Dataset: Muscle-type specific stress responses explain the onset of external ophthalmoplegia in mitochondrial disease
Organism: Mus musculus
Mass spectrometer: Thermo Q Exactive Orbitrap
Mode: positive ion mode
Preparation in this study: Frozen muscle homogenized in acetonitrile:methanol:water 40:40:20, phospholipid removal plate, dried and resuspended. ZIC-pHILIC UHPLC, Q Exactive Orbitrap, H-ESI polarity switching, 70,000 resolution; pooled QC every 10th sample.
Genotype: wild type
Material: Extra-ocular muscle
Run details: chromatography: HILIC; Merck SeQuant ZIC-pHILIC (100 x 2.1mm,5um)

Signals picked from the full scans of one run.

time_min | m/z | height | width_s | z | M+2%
7.56 | 204.044 | 1.4e6 | 20 | - | -
7.56 | 204.153 | 1.2e6 | 20 | - | -
7.56 | 204.096 | 1.1e6 | 21 | 3 | -
7.56 | 145.050 | 9.7e5 | 24 | - | -
7.56 | 60.081 | 5.8e5 | 16 | - | -
7.56 | 172.133 | 3.4e5 | 15 | - | -
7.58 | 204.100 | 1.1e6 | 12 | 3 | -
7.58 | 205.116 | 6.6e5 | 22 | - | -
7.58 | 124.087 | 4.0e5 | 35 | - | -
7.60 | 156.138 | 1.6e6 | 20 | 1 | -
7.60 | 120.102 | 8.9e5 | 15 | - | -
7.60 | 100.112 | 5.2e5 | 22 | - | -
7.60 | 203.815 | 5.1e5 | 20 | - | -
7.60 | 203.891 | 2.9e5 | 20 | - | -
7.62 | 102.091 | 8.3e5 | 21 | - | -
7.62 | 242.158 | 4.2e5 | 164 | - | -
7.62 | 59.072 | 2.9e5 | 22 | - | -
7.64 | 203.813 | 4.9e5 | 22 | - | -
7.64 | 204.355 | 3.4e5 | 22 | - | -
7.64 | 165.087 | 3.2e5 | 7 | - | -
7.64 | 228.196 | 2.6e5 | 13 | - | -
7.66 | 58.064 | 6.5e5 | 9 | - | -
7.66 | 178.107 | 3.8e5 | 23 | - | -
7.68 | 204.139 | 1.7e6 | 17 | - | -
7.68 | 204.142 | 9.7e5 | 19 | - | -
7.68 | 136.097 | 6.2e5 | 16 | - | -
7.68 | 548.219 | 3.9e5 | 22 | - | -
7.68 | 168.123 | 2.6e5 | 31 | - | -
7.68 | 91.668 | 1.9e5 | 13 | - | -
7.70 | 59.073 | 1.8e6 | 12 | - | -
7.70 | 128.070 | 4.7e5 | 16 | - | -
7.70 | 84.081 | 2.5e5 | 53 | - | -
7.70 | 60.080 | 2.2e5 | 19 | - | -
7.72 | 204.434 | 4.3e5 | 7 | - | -
7.74 | 370.233 | 4.2e5 | 12 | - | -
7.76 | 395.153 | 1.8e6 | 15 | 1 | -
7.76 | 112.051 | 1.1e6 | 17 | - | -
7.76 | 274.187 | 6.2e5 | 16 | - | -
7.76 | 118.077 | 4.9e5 | 21 | - | -
7.76 | 173.128 | 4.5e5 | 13 | - | -
7.78 | 204.203 | 6.0e5 | 9 | - | -
7.79 | 184.064 | 8.0e5 | 17 | - | -
7.79 | 321.202 | 7.3e5 | 16 | - | -
7.79 | 118.095 | 5.2e5 | 16 | - | -
7.79 | 118.122 | 4.5e5 | 21 | - | -
7.79 | 158.112 | 3.6e5 | 15 | - | -
7.79 | 69.070 | 3.0e5 | 15 | - | -
7.81 | 137.042 | 1.9e6 | 10 | - | -
7.81 | 139.053 | 3.3e5 | 14 | - | -
7.81 | 343.190 | 3.2e5 | 17 | - | -
7.81 | 212.090 | 2.7e5 | 9 | - | -
7.83 | 132.097 | 6.8e5 | 9 | - | -
7.83 | 318.131 | 3.2e5 | 16 | - | -
7.85 | 119.083 | 1.5e6 | 9 | - | -
7.85 | 203.049 | 3.5e5 | 22 | - | -
7.85 | 204.044 | 3.4e5 | 16 | - | -
7.85 | 97.040 | 3.3e5 | 71 | - | -
7.85 | 116.071 | 2.1e5 | 10 | - | -
7.87 | 118.120 | 8.5e5 | 16 | - | -
7.87 | 132.097 | 8.1e5 | 5 | - | -
7.87 | 380.131 | 6.6e5 | 12 | - | -
7.87 | 118.073 | 5.9e5 | 19 | - | -
7.87 | 132.107 | 5.8e5 | 17 | - | -
7.87 | 118.053 | 4.8e5 | 21 | - | -
7.87 | 174.149 | 4.8e5 | 19 | - | -
7.89 | 59.061 | 1.5e6 | 64 | - | -
7.89 | 118.092 | 1.3e6 | 19 | - | -
7.89 | 118.093 | 7.7e5 | 14 | - | -
7.89 | 118.099 | 6.3e5 | 20 | - | -
7.89 | 176.139 | 5.3e5 | 20 | - | -
7.89 | 202.119 | 4.6e5 | 26 | - | -
7.89 | 137.061 | 3.2e5 | 21 | - | -
7.91 | 144.138 | 1.3e6 | 26 | - | -
7.91 | 137.035 | 4.0e5 | 20 | - | -
7.91 | 131.090 | 2.3e5 | 15 | - | -
7.93 | 269.101 | 6.2e5 | 12 | - | -
7.93 | 217.107 | 3.3e5 | 24 | - | -
7.95 | 270.085 | 1.6e6 | 23 | - | -
7.95 | 59.684 | 1.1e6 | 17 | - | -
7.95 | 118.052 | 7.1e5 | 20 | - | -
7.95 | 386.167 | 5.7e5 | 15 | - | -
7.95 | 118.100 | 5.1e5 | 17 | - | -
7.95 | 480.176 | 3.7e5 | 29 | - | -
7.95 | 59.684 | 3.3e5 | 23 | - | -
7.95 | 73.028 | 2.2e5 | 10 | - | -
7.95 | 166.053 | 2.1e5 | 20 | - | -
7.97 | 187.037 | 1.4e6 | 34 | - | -
7.97 | 314.146 | 4.1e5 | 37 | - | -
7.99 | 59.061 | 1.7e6 | 5 | - | -
8.01 | 205.121 | 3.5e5 | 7 | - | -
8.01 | 67.271 | 2.4e5 | 14 | - | -
8.03 | 271.093 | 1.5e6 | 21 | 1 | -
8.03 | 137.003 | 4.3e5 | 26 | - | -
8.03 | 73.016 | 2.6e5 | 22 | - | -
8.03 | 67.029 | 1.6e5 | 10 | - | -
8.05 | 137.041 | 2.1e6 | 15 | - | -
8.05 | 218.139 | 2.0e6 | 21 | 1 | -
8.05 | 182.102 | 1.4e6 | 23 | - | -
8.05 | 269.076 | 9.0e5 | 21 | - | -
8.05 | 119.035 | 8.5e5 | 23 | - | -
8.05 | 327.141 | 6.2e5 | 16 | - | -
8.05 | 137.029 | 4.5e5 | 15 | - | -
8.05 | 165.076 | 4.3e5 | 23 | - | -
8.05 | 139.045 | 2.9e5 | 28 | - | -
8.05 | 55.029 | 2.0e5 | 15 | - | -
8.07 | 332.164 | 1.1e6 | 29 | - | -
8.07 | 367.150 | 8.7e5 | 38 | - | -
8.07 | 137.055 | 6.2e5 | 20 | - | -
8.07 | 149.117 | 4.2e5 | 52 | - | -
8.07 | 137.062 | 4.0e5 | 10 | - | -
8.07 | 333.076 | 3.1e5 | 9 | - | -
8.07 | 166.107 | 3.0e5 | 20 | - | -
8.07 | 138.030 | 2.4e5 | 14 | - | -
8.07 | 129.066 | 2.0e5 | 15 | - | -
8.08 | 137.053 | 9.0e5 | 21 | - | -
8.08 | 151.058 | 4.5e5 | 15 | - | -
8.08 | 251.185 | 3.2e5 | 38 | - | -
8.08 | 160.062 | 2.8e5 | 21 | - | -
8.08 | 166.096 | 2.0e5 | 26 | - | -
8.08 | 134.031 | 2.0e5 | 13 | - | -
8.08 | 239.149 | 1.7e5 | 34 | - | -
8.08 | 102.066 | 1.6e5 | 27 | - | -
8.08 | 70.065 | 1.5e5 | 9 | - | -
8.10 | 88.076 | 8.1e5 | 162 | - | -
8.10 | 137.004 | 2.3e5 | 12 | - | -
8.10 | 212.118 | 1.8e5 | 42 | - | -
8.10 | 137.069 | 1.6e5 | 13 | - | -
8.12 | 61.011 | 4.0e5 | 15 | - | -
8.12 | 148.043 | 3.3e5 | 17 | - | -
8.12 | 124.087 | 2.9e5 | 15 | - | -
8.12 | 373.155 | 2.8e5 | 31 | - | -
8.12 | 137.057 | 2.6e5 | 9 | - | -
8.12 | 213.094 | 1.6e5 | 95 | - | -
8.14 | 58.065 | 1.4e6 | 12 | - | -
8.14 | 166.086 | 1.0e6 | 5 | - | -
8.14 | 192.159 | 6.2e5 | 9 | - | -
8.14 | 268.104 | 4.8e5 | 12 | - | -
8.14 | 239.106 | 4.8e5 | 7 | - | -
8.14 | 382.147 | 4.1e5 | 13 | - | -
8.14 | 559.150 | 3.0e5 | 29 | - | -
8.14 | 137.090 | 3.0e5 | 7 | - | -
8.14 | 160.097 | 2.8e5 | 22 | - | -
8.14 | 134.106 | 1.6e5 | 13 | - | -
8.14 | 333.167 | 1.6e5 | 13 | - | -
8.14 | 261.127 | 1.2e5 | 31 | - | -
8.16 | 178.072 | 6.0e5 | 23 | - | -
8.16 | 56.050 | 4.0e5 | 26 | - | -
8.16 | 139.047 | 3.0e5 | 13 | - | -
8.16 | 152.057 | 2.1e5 | 16 | - | -
8.16 | 131.090 | 1.7e5 | 19 | - | -
8.16 | 150.076 | 1.6e5 | 28 | - | -
8.16 | 105.056 | 1.2e5 | 16 | - | -
8.18 | 232.118 | 2.7e5 | 64 | - | -
8.18 | 198.185 | 2.3e5 | 57 | - | -
8.18 | 201.123 | 1.5e5 | 19 | - | -
8.18 | 117.091 | 1.2e5 | 20 | - | -
8.20 | 372.151 | 1.5e6 | 48 | - | -
8.20 | 138.055 | 1.1e6 | 5 | - | -
8.20 | 407.131 | 3.2e5 | 16 | - | -
8.20 | 146.118 | 3.1e5 | 23 | - | -
8.20 | 221.092 | 1.3e5 | 7 | - | -
8.20 | 87.044 | 1.2e5 | 6 | - | -
8.20 | 60.081 | 1.1e5 | 7 | - | -
8.22 | 69.045 | 1.3e6 | 5 | - | -
8.22 | 291.070 | 6.4e5 | 61 | - | -
8.22 | 350.103 | 2.9e5 | 10 | - | -
8.22 | 138.066 | 2.9e5 | 37 | - | -
8.22 | 469.133 | 2.6e5 | 24 | - | -
8.22 | 338.341 | 2.4e5 | 26 | - | -
8.22 | 244.118 | 2.1e5 | 35 | - | -
8.24 | 184.072 | 4.0e5 | 20 | - | -
8.24 | 168.123 | 2.3e5 | 37 | - | -
8.26 | 137.041 | 8.2e5 | 21 | - | -
8.26 | 204.115 | 5.4e5 | 7 | - | -
8.26 | 140.047 | 4.8e5 | 14 | - | -
8.26 | 223.129 | 3.2e5 | 19 | - | -
8.26 | 228.098 | 3.0e5 | 24 | - | -
8.26 | 191.111 | 2.4e5 | 40 | - | -
8.26 | 332.147 | 2.3e5 | 21 | - | -
8.26 | 204.110 | 1.9e5 | 9 | - | -
8.26 | 119.016 | 1.7e5 | 15 | - | -
8.26 | 180.159 | 1.5e5 | 24 | - | -
8.26 | 142.086 | 1.4e5 | 64 | - | -
8.26 | 313.176 | 1.3e5 | 49 | - | -
8.26 | 270.145 | 1.2e5 | 28 | - | -
8.28 | 250.154 | 3.9e5 | 17 | - | -
8.28 | 139.057 | 3.3e5 | 8 | - | -
8.28 | 159.076 | 1.7e5 | 8 | - | -
8.28 | 218.079 | 1.7e5 | 20 | - | -
8.30 | 121.040 | 6.7e5 | 21 | - | -
8.30 | 327.008 | 4.7e5 | 76 | - | -
8.30 | 439.193 | 1.8e5 | 17 | - | -
8.30 | 298.097 | 1.3e5 | 30 | - | -
8.30 | 328.139 | 1.3e5 | 53 | - | -
8.32 | 146.081 | 4.8e5 | 38 | - | -
8.32 | 133.072 | 3.2e5 | 13 | - | -
8.32 | 127.123 | 1.8e5 | 5 | - | -
8.34 | 176.092 | 2.4e5 | 41 | - | -
8.34 | 114.091 | 2.2e5 | 16 | - | -
8.34 | 158.101 | 2.1e5 | 19 | - | -
8.36 | 212.104 | 8.1e5 | 15 | 1 | -
8.36 | 144.102 | 4.2e5 | 14 | - | -
8.36 | 174.124 | 2.9e5 | 17 | - | -
8.36 | 158.064 | 2.1e5 | 24 | - | -
8.36 | 308.047 | 1.6e5 | 13 | - | -
8.36 | 185.117 | 1.6e5 | 34 | - | -
8.36 | 158.118 | 1.4e5 | 29 | - | -
8.36 | 343.189 | 1.4e5 | 17 | - | -
8.38 | 146.060 | 1.3e6 | 7 | - | -
8.38 | 146.980 | 3.7e5 | 54 | - | -
8.38 | 183.102 | 2.6e5 | 69 | - | -
8.38 | 202.056 | 2.6e5 | 30 | - | -
8.38 | 119.070 | 1.8e5 | 21 | - | -
8.38 | 222.170 | 1.2e5 | 16 | - | -
8.40 | 199.064 | 3.6e5 | 14 | - | -
8.40 | 575.124 | 2.8e5 | 26 | - | -
8.41 | 144.982 | 7.7e5 | 72 | - | -
8.41 | 130.065 | 2.6e5 | 15 | - | -
8.41 | 212.084 | 2.6e5 | 21 | - | -
8.41 | 207.104 | 2.4e5 | 5 | - | -
8.41 | 344.134 | 2.2e5 | 27 | - | -
8.41 | 196.080 | 1.9e5 | 31 | - | -
8.41 | 161.092 | 1.7e5 | 37 | - | -
8.41 | 101.060 | 1.7e5 | 64 | - | -
8.41 | 223.034 | 1.5e5 | 9 | - | -
8.41 | 349.139 | 1.4e5 | 14 | - | -
8.41 | 199.096 | 1.4e5 | 22 | - | -
8.41 | 212.149 | 1.2e5 | 34 | - | -
8.41 | 156.175 | 1.1e5 | 17 | - | -
8.41 | 231.097 | 1.1e5 | 17 | - | -
8.41 | 192.050 | 1.0e5 | 35 | - | -
8.43 | 144.081 | 1.3e6 | 15 | 1 | -
8.43 | 213.123 | 1.0e6 | 51 | - | -
8.43 | 132.081 | 5.2e5 | 15 | - | -
8.43 | 430.157 | 4.9e5 | 14 | 1 | -
8.43 | 416.185 | 4.8e5 | 15 | - | -
8.43 | 329.005 | 4.8e5 | 71 | - | -
8.43 | 409.187 | 3.8e5 | 12 | - | -
8.43 | 118.065 | 3.0e5 | 15 | - | -
8.43 | 195.088 | 2.8e5 | 78 | - | -
8.43 | 182.048 | 2.7e5 | 20 | - | -
8.43 | 205.087 | 2.7e5 | 14 | - | -
8.43 | 310.176 | 2.5e5 | 8 | - | -
8.43 | 160.076 | 2.2e5 | 16 | - | -
8.43 | 229.143 | 1.7e5 | 53 | - | -
8.43 | 279.159 | 1.1e5 | 28 | - | -
8.43 | 400.244 | 1.1e5 | 32 | - | -
8.43 | 714.467 | 1.0e5 | 6 | - | -
8.43 | 443.228 | 1.0e5 | 13 | - | -
8.45 | 61.040 | 1.7e6 | 23 | - | -
8.45 | 146.060 | 1.5e6 | 12 | 1 | -
8.45 | 307.044 | 1.1e6 | 45 | - | -
8.45 | 170.060 | 8.8e5 | 17 | 1 | -
8.45 | 159.092 | 8.5e5 | 15 | - | -
8.45 | 405.142 | 4.2e5 | 17 | 1 | -
8.45 | 240.142 | 2.6e5 | 56 | - | -
8.45 | 102.128 | 2.0e5 | 16 | - | -
8.45 | 331.002 | 2.0e5 | 40 | - | -
8.45 | 229.166 | 1.6e5 | 8 | - | -
8.45 | 93.057 | 1.2e5 | 14 | - | -
8.45 | 67.029 | 1.1e5 | 22 | - | -
8.45 | 189.068 | 1.1e5 | 13 | - | -
8.47 | 276.144 | 3.4e5 | 50 | - | -
8.47 | 230.150 | 3.2e5 | 19 | - | -
8.47 | 180.087 | 2.4e5 | 35 | - | -
8.47 | 143.073 | 2.3e5 | 19 | - | -
8.47 | 149.023 | 1.8e5 | 50 | - | -
8.47 | 246.206 | 1.7e5 | 15 | - | -
8.47 | 168.069 | 1.6e5 | 35 | - | -
8.47 | 172.097 | 1.6e5 | 31 | - | -
8.47 | 238.093 | 1.2e5 | 13 | - | -
8.47 | 286.114 | 1.0e5 | 24 | - | -
8.47 | 198.113 | 1.0e5 | 43 | - | -
8.47 | 157.086 | 9.9e4 | 22 | - | -
8.47 | 576.127 | 9.8e4 | 10 | - | -
8.49 | 145.097 | 2.8e5 | 16 | - | -
8.49 | 206.095 | 2.6e5 | 12 | - | -
8.49 | 234.134 | 2.4e5 | 54 | - | -
8.49 | 172.072 | 2.2e5 | 39 | - | -
8.49 | 174.112 | 1.5e5 | 34 | - | -
8.49 | 141.113 | 1.4e5 | 56 | - | -
8.49 | 190.078 | 1.2e5 | 15 | - | -
8.49 | 215.103 | 1.0e5 | 9 | - | -
8.51 | 194.048 | 4.9e5 | 26 | - | -
8.51 | 256.165 | 2.6e5 | 40 | - | -
8.51 | 417.188 | 1.4e5 | 12 | - | -
8.51 | 117.057 | 1.2e5 | 17 | - | -
8.51 | 169.122 | 1.0e5 | 12 | - | -
8.53 | 294.599 | 2.3e5 | 22 | - | -
8.53 | 284.134 | 1.7e5 | 27 | - | -
8.53 | 310.149 | 1.6e5 | 23 | - | -
8.53 | 158.081 | 1.5e5 | 47 | - | -
8.53 | 391.284 | 1.1e5 | 35 | - | -
8.53 | 218.175 | 1.0e5 | 16 | - | -
8.53 | 133.069 | 1.0e5 | 34 | - | -
8.55 | 275.160 | 5.4e5 | 15 | 1 | -
8.55 | 144.066 | 4.1e5 | 80 | - | -
8.55 | 172.116 | 3.9e5 | 75 | - | -
8.55 | 142.065 | 1.5e5 | 19 | - | -
8.55 | 202.107 | 1.4e5 | 71 | - | -
8.55 | 100.051 | 1.2e5 | 15 | - | -
8.55 | 214.180 | 1.1e5 | 28 | - | -
8.55 | 170.081 | 9.9e4 | 29 | - | -
8.55 | 171.138 | 9.9e4 | 14 | - | -
8.57 | 153.041 | 1.1e6 | 15 | - | -
8.57 | 216.098 | 7.9e5 | 20 | - | -
8.57 | 158.045 | 3.2e5 | 32 | - | -
8.57 | 172.133 | 2.0e5 | 92 | - | -
8.57 | 201.160 | 1.9e5 | 36 | - | -
8.57 | 128.071 | 1.8e5 | 55 | - | -
8.57 | 209.154 | 1.7e5 | 56 | - | -
8.57 | 146.027 | 1.3e5 | 56 | - | -
8.57 | 171.102 | 1.2e5 | 32 | - | -
8.57 | 218.211 | 1.1e5 | 15 | - | -
8.57 | 295.158 | 1.1e5 | 16 | - | -
8.57 | 141.054 | 1.0e5 | 11 | - | -
8.59 | 239.139 | 1.6e6 | 72 | - | -
8.59 | 127.050 | 4.5e5 | 35 | - | -
8.59 | 205.118 | 4.4e5 | 19 | - | -
8.59 | 214.082 | 1.8e5 | 22 | - | -
8.59 | 100.039 | 1.4e5 | 23 | - | -
8.59 | 206.139 | 1.2e5 | 16 | - | -
8.59 | 138.099 | 1.1e5 | 8 | - | -
8.59 | 136.076 | 1.0e5 | 26 | - | -
8.59 | 222.170 | 9.9e4 | 49 | - | -
8.59 | 345.129 | 9.8e4 | 20 | - | -
8.61 | 304.115 | 1.3e5 | 32 | - | -
8.61 | 212.128 | 9.9e4 | 14 | - | -
8.61 | 173.081 | 9.7e4 | 29 | - | -
8.61 | 588.190 | 9.4e4 | 14 | - | -
8.63 | 175.071 | 8.8e5 | 34 | - | -
8.63 | 203.103 | 6.2e5 | 15 | 1 | -
8.63 | 138.043 | 3.5e5 | 7 | - | -
8.63 | 245.161 | 2.5e5 | 13 | - | -
8.63 | 230.139 | 9.9e4 | 15 | - | -
8.65 | 190.107 | 2.0e6 | 84 | - | -
8.65 | 224.113 | 1.7e6 | 19 | 1 | -
8.65 | 112.050 | 1.0e6 | 5 | - | -
8.65 | 486.194 | 5.9e5 | 12 | 1 | -
8.65 | 315.158 | 4.0e5 | 29 | - | -
8.65 | 155.010 | 4.0e5 | 26 | - | -
8.65 | 429.201 | 2.3e5 | 8 | - | -
8.65 | 172.037 | 1.6e5 | 13 | - | -
8.65 | 215.094 | 1.5e5 | 23 | - | -
8.65 | 631.121 | 1.3e5 | 11 | - | -
8.67 | 198.043 | 4.2e5 | 36 | - | -
8.67 | 130.050 | 4.0e5 | 36 | - | -
8.67 | 292.175 | 3.8e5 | 13 | - | -
8.67 | 130.061 | 3.6e5 | 13 | - | -
8.67 | 201.087 | 2.3e5 | 15 | - | -
8.67 | 185.092 | 2.0e5 | 19 | - | -
8.67 | 167.082 | 9.5e4 | 14 | - | -
8.69 | 188.092 | 4.9e5 | 13 | - | -
8.69 | 262.165 | 2.1e5 | 26 | - | -
8.69 | 282.279 | 1.3e5 | 61 | - | -
8.69 | 159.076 | 1.1e5 | 41 | - | -
8.69 | 228.232 | 9.9e4 | 21 | - | -
8.69 | 186.087 | 9.8e4 | 27 | - | -
8.71 | 236.164 | 4.1e5 | 21 | - | -
8.71 | 461.199 | 1.8e5 | 9 | - | -
8.71 | 236.149 | 1.6e5 | 19 | - | -
8.71 | 237.087 | 1.1e5 | 16 | - | -
8.73 | 512.173 | 9.5e5 | 14 | 1 | -
8.73 | 129.102 | 6.0e5 | 6 | - | -
8.73 | 220.118 | 3.6e5 | 20 | - | -
8.73 | 257.124 | 2.3e5 | 40 | - | -
8.73 | 348.170 | 2.1e5 | 12 | - | -
8.75 | 455.180 | 6.5e5 | 15 | - | -
8.75 | 229.145 | 1.6e5 | 25 | - | -
8.75 | 176.071 | 1.5e5 | 15 | - | -
8.75 | 168.102 | 1.1e5 | 33 | - | -
8.76 | 193.097 | 3.4e5 | 16 | - | -
8.76 | 212.087 | 2.6e5 | 20 | - | -
8.76 | 104.107 | 1.6e5 | 9 | - | -
8.78 | 188.128 | 3.7e5 | 14 | - | -
8.78 | 70.065 | 1.1e5 | 16 | - | -
8.78 | 478.185 | 1.1e5 | 13 | - | -
8.78 | 252.180 | 1.1e5 | 41 | - | -
8.80 | 178.107 | 4.2e5 | 19 | - | -
8.80 | 266.075 | 3.8e5 | 18 | - | -
8.80 | 419.315 | 1.5e5 | 54 | - | -
8.80 | 456.183 | 1.1e5 | 14 | - | -
8.80 | 169.097 | 9.5e4 | 33 | - | -
8.82 | 116.107 | 1.6e6 | 6 | - | -
8.82 | 192.159 | 3.8e5 | 8 | - | -
8.82 | 59.073 | 1.9e5 | 11 | - | -
8.82 | 245.090 | 1.4e5 | 15 | - | -
8.82 | 244.129 | 9.9e4 | 26 | - | -
8.84 | 129.102 | 1.3e6 | 12 | 1 | -
8.84 | 86.060 | 4.9e5 | 75 | - | -
8.84 | 282.049 | 4.6e5 | 18 | - | -
8.84 | 138.049 | 4.2e5 | 7 | - | -
8.84 | 222.112 | 3.7e5 | 28 | - | -
8.84 | 118.082 | 3.6e5 | 16 | - | -
8.84 | 234.077 | 3.4e5 | 47 | - | -
8.84 | 244.080 | 1.9e5 | 22 | - | -
8.84 | 239.106 | 1.4e5 | 6 | - | -
8.84 | 322.187 | 1.2e5 | 18 | - | -
8.84 | 223.075 | 1.2e5 | 12 | - | -
8.84 | 169.086 | 1.1e5 | 49 | - | -
